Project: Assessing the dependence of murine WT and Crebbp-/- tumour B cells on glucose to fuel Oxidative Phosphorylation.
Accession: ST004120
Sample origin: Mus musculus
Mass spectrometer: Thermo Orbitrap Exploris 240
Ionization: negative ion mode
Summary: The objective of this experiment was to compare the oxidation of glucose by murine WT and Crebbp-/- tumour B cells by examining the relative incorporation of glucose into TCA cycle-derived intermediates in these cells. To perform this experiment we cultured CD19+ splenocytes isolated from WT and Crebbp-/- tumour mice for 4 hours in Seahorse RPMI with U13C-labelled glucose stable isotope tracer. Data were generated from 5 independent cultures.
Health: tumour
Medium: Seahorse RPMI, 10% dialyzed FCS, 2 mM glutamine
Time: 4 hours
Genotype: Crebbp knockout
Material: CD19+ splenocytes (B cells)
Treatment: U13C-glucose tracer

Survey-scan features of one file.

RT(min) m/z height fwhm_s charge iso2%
6.80 361.974 2.1e5 6 - -
6.80 213.088 2.0e5 6 - -
6.80 74.025 2.0e5 29 - -
6.80 285.045 1.5e5 6 - -
6.80 143.035 1.4e5 118 - -
6.80 573.062 1.2e5 6 - -
6.80 212.929 1.1e5 10 - -
6.80 364.889 1.1e5 8 - -
6.80 290.062 1.0e5 6 - -
6.80 130.957 9.9e4 7 - -
6.80 289.909 8.9e4 9 - -
6.80 173.082 8.8e4 30 - -
6.80 292.065 8.3e4 6 - -
6.80 308.010 7.9e4 6 - -
6.80 421.930 7.9e4 6 - -
6.80 294.993 7.0e4 10 - -
6.80 390.886 7.0e4 7 - -
6.80 419.933 6.7e4 6 - -
6.80 212.092 6.6e4 14 - -
6.80 293.062 6.5e4 5 - -
6.80 319.990 6.0e4 6 - -
6.80 269.103 6.0e4 13 - -
6.80 728.189 5.8e4 7 - -
6.80 519.097 5.8e4 6 - -
6.80 134.865 5.7e4 24 - -
6.80 170.046 5.7e4 21 - -
6.80 335.902 5.6e4 6 - -
6.80 132.954 5.5e4 6 - -
6.80 577.056 5.5e4 6 - -
6.80 251.063 5.1e4 6 - -
6.80 366.886 5.1e4 10 - -
6.80 234.922 5.1e4 6 - -
6.80 244.023 4.7e4 8 - -
6.80 135.895 4.6e4 11 - -
6.80 181.062 4.6e4 99 - -
6.80 300.039 4.4e4 13 - -
6.80 178.051 4.4e4 19 - -
6.80 150.887 4.3e4 5 - -
6.80 137.036 4.3e4 46 - -
6.80 240.088 4.1e4 62 - -
6.80 125.024 3.8e4 163 - -
6.80 141.056 3.7e4 151 - -
6.81 457.145 4.4e5 10 1 47
6.81 515.104 3.1e5 6 1 74
6.81 224.062 2.5e5 6 - -
6.81 226.012 2.2e5 6 - -
6.81 220.059 1.5e5 6 - -
6.81 186.089 1.3e5 8 - -
6.81 575.059 1.2e5 6 - -
6.81 268.901 1.0e5 8 - -
6.81 238.128 9.0e4 43 - -
6.81 726.192 7.9e4 7 - -
6.81 368.046 7.8e4 6 - -
6.81 273.101 7.6e4 7 - -
6.81 365.968 7.3e4 6 - -
6.81 254.103 5.9e4 41 - -
6.81 311.114 5.1e4 17 - -
6.81 189.077 5.1e4 69 - -
6.81 423.927 4.8e4 4 - -
6.81 144.067 4.7e4 33 - -
6.81 293.070 4.5e4 5 - -
6.81 204.051 4.2e4 6 - -
6.81 784.150 3.7e4 5 - -
6.81 241.108 3.7e4 39 - -
6.81 154.051 3.6e4 128 - -
6.81 117.056 3.6e4 45 - -
6.83 417.180 4.0e5 10 1 40
6.83 197.808 3.0e5 9 - -
6.83 195.811 2.1e5 10 - -
6.83 184.062 1.9e5 58 - -
6.83 199.805 1.3e5 10 - -
6.83 112.040 1.3e5 275 - -
6.83 165.058 1.1e5 15 - -
6.83 243.087 9.5e4 28 - -
6.83 229.072 9.4e4 12 - -
6.83 215.092 8.2e4 73 - -
6.83 233.924 6.4e4 17 - -
6.83 172.832 6.3e4 14 - -
6.83 227.070 6.3e4 6 - -
6.83 328.169 6.1e4 9 - -
6.83 82.954 5.7e4 16 - -
6.83 172.062 4.3e4 32 - -
6.83 239.093 4.1e4 145 - -
6.83 326.125 4.0e4 9 - -
6.83 366.016 3.9e4 7 - -
6.83 176.826 3.9e4 14 - -
6.83 633.018 3.8e4 5 - -
6.83 186.077 3.6e4 29 - -
6.84 167.837 3.7e5 11 - -
6.84 383.177 2.1e5 6 - -
6.84 173.009 2.1e5 19 - -
6.84 172.830 2.0e5 16 - -
6.84 215.056 1.5e5 65 - -
6.84 140.072 1.5e5 93 - -
6.84 132.868 1.2e5 50 - -
6.84 210.983 9.6e4 13 - -
6.84 310.130 9.2e4 15 - -
6.84 242.103 9.1e4 11 - -
6.84 216.088 7.0e4 10 - -
6.84 293.176 6.8e4 40 - -
6.84 382.180 6.2e4 6 - -
6.84 422.158 5.9e4 7 - -
6.84 244.119 5.1e4 43 - -
6.84 174.827 5.1e4 17 - -
6.84 197.155 4.7e4 51 - -
6.84 175.061 4.7e4 110 - -
6.84 377.156 4.7e4 6 - -
6.84 201.113 4.2e4 21 - -
6.86 171.832 1.3e5 12 - -
6.86 228.009 1.2e5 11 - -
6.86 668.233 1.1e5 10 1 64
6.86 205.160 1.0e5 204 - -
6.86 179.056 7.6e4 13 - -
6.86 386.182 7.0e4 37 - -
6.86 190.036 5.1e4 35 - -
6.86 142.999 4.1e4 34 - -
6.87 169.834 3.4e5 12 - -
6.87 99.009 2.3e5 39 - -
6.87 126.905 1.1e5 92 - -
6.87 245.050 5.9e4 6 - -
6.87 173.829 5.2e4 12 - -
6.87 167.054 4.6e4 9 - -
6.89 98.025 4.7e5 417 - -
6.89 224.013 3.8e5 8 - -
6.89 174.829 8.0e4 13 - -
6.89 74.962 5.0e4 12 - -
6.89 281.972 4.0e4 5 - -
6.89 123.020 3.6e4 6 - -
6.89 151.040 3.6e4 69 - -
6.90 111.009 1.3e5 39 - -
6.90 435.101 6.5e4 10 - -
6.90 134.866 4.0e4 46 - -
6.90 257.819 3.9e4 7 - -
6.92 170.833 3.7e5 14 - -
6.92 168.836 2.2e5 14 - -
6.92 308.057 1.2e5 34 - -
6.92 94.066 1.0e5 146 - -
6.92 255.822 3.8e4 6 - -
6.93 209.074 5.6e4 8 - -
6.93 264.005 5.5e4 9 - -
6.93 328.925 4.1e4 28 - -
6.95 398.180 7.6e4 10 - -
6.97 168.050 3.3e5 34 - -
6.97 366.035 4.0e4 24 - -
6.98 171.832 5.9e4 5 - -
6.98 80.012 4.2e4 38 - -
7.00 378.146 8.0e4 17 - -
7.00 379.138 6.5e4 20 - -
7.00 240.022 5.8e4 19 - -
7.01 181.072 3.2e5 11 1 13
7.01 83.014 6.9e4 132 - -
7.01 305.994 5.1e4 15 - -
7.01 268.071 5.1e4 20 - -
7.01 266.038 4.9e4 26 - -
7.01 527.133 4.5e4 17 - -
7.01 380.186 3.8e4 17 - -
7.03 355.098 2.8e5 21 1 -
7.03 421.168 1.5e5 24 - -
7.03 173.958 1.1e5 17 - -
7.03 290.029 9.9e4 16 - -
7.03 410.042 6.3e4 23 - -
7.03 395.090 5.7e4 14 - -
7.03 288.058 5.4e4 20 - -
7.03 298.914 5.0e4 17 - -
7.03 235.954 4.6e4 18 - -
7.03 220.936 3.8e4 22 - -
7.04 377.142 6.0e5 25 - -
7.04 206.047 5.4e5 24 - -
7.04 343.063 1.1e5 22 - -
7.04 272.019 1.0e5 17 - -
7.04 312.011 9.2e4 12 - -
7.04 505.151 4.8e4 20 - -
7.04 328.155 3.6e4 76 - -
7.06 154.947 1.9e5 25 - -
7.06 399.124 6.0e4 14 - -
7.06 491.991 4.3e4 12 - -
7.06 392.031 4.2e4 23 - -
7.06 285.078 4.0e4 16 - -
7.07 250.037 1.6e5 25 - -
7.07 470.009 9.3e4 25 - -
7.07 174.955 8.1e4 11 - -
7.07 275.054 7.5e4 13 - -
7.07 122.968 5.8e4 25 - -
7.09 632.256 1.4e5 23 1 -
7.09 283.081 9.8e4 19 - -
7.10 118.051 6.0e5 4 - -
7.10 381.203 1.2e5 74 - -
7.10 165.058 1.0e5 17 - -
7.10 166.051 4.9e4 25 - -
7.12 270.102 3.6e4 22 - -
7.14 167.054 5.9e4 32 - -
7.14 169.051 5.3e4 66 - -
7.15 166.059 4.8e4 25 - -
7.15 239.077 3.6e4 14 - -
7.17 195.051 1.2e5 14 - -
7.17 306.150 5.9e4 9 - -
7.17 329.077 5.2e4 9 - -
7.17 293.015 4.8e4 9 - -
7.17 247.104 4.7e4 13 - -
7.17 358.135 4.3e4 7 - -
